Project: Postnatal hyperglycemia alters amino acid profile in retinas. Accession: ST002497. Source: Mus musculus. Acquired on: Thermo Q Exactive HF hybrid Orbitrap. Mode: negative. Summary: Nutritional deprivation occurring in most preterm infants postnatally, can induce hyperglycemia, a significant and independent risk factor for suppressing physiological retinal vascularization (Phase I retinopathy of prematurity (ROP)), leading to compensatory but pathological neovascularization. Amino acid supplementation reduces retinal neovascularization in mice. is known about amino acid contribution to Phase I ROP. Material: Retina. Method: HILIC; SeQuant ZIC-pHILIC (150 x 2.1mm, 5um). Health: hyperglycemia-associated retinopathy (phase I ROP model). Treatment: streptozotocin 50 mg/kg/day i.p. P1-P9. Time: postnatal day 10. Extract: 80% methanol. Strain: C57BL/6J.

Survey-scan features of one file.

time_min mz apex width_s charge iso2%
3.32 112.8975 2.1e5 9 - -
3.37 112.9841 5.2e8 17 1 -
3.37 68.9945 3.2e7 17 - -
3.37 174.9850 7.5e6 17 1 1
3.37 226.9778 7.3e6 13 1 -
3.41 113.0064 3.2e6 4 1 -
3.41 213.9630 2.8e5 14 - -
3.44 69.9979 2.6e5 17 - -
3.44 228.9312 1.7e5 42 - -
3.46 202.0283 2.9e5 14 - -
3.48 113.0062 3.4e6 10 - -
3.48 112.9630 2.5e6 5 - -
3.50 137.0232 3.6e5 15 - -
3.52 188.9384 1.7e5 130 - -
3.55 132.0555 1.2e6 6 - -
3.55 145.0508 1.2e6 6 - -
3.55 109.0395 1.1e6 132 1 -
3.55 163.0614 8.0e5 6 - -
3.55 131.0351 8.0e5 6 - -
3.55 107.0432 6.1e5 8 - -
3.55 92.0242 5.7e5 6 - -
3.55 133.0507 5.2e5 8 - -
3.55 121.0507 5.2e5 6 - -
3.55 136.0504 4.6e5 6 - -
3.55 122.0347 4.6e5 6 - -
3.55 148.0504 4.6e5 6 - -
3.55 186.0776 4.3e5 8 - -
3.55 157.0508 4.2e5 6 - -
3.55 159.0665 4.1e5 6 - -
3.55 171.0666 3.6e5 6 - -
3.55 130.0398 3.4e5 6 - -
3.55 147.0664 3.1e5 6 - -
3.55 90.0086 3.0e5 8 - -
3.55 118.0398 2.9e5 6 - -
3.55 108.0192 2.8e5 6 - -
3.55 105.0446 2.6e5 8 - -
3.55 175.0615 2.6e5 6 - -
3.55 172.0619 2.2e5 6 - -
3.55 198.0776 2.1e5 6 - -
3.55 173.0822 1.9e5 7 - -
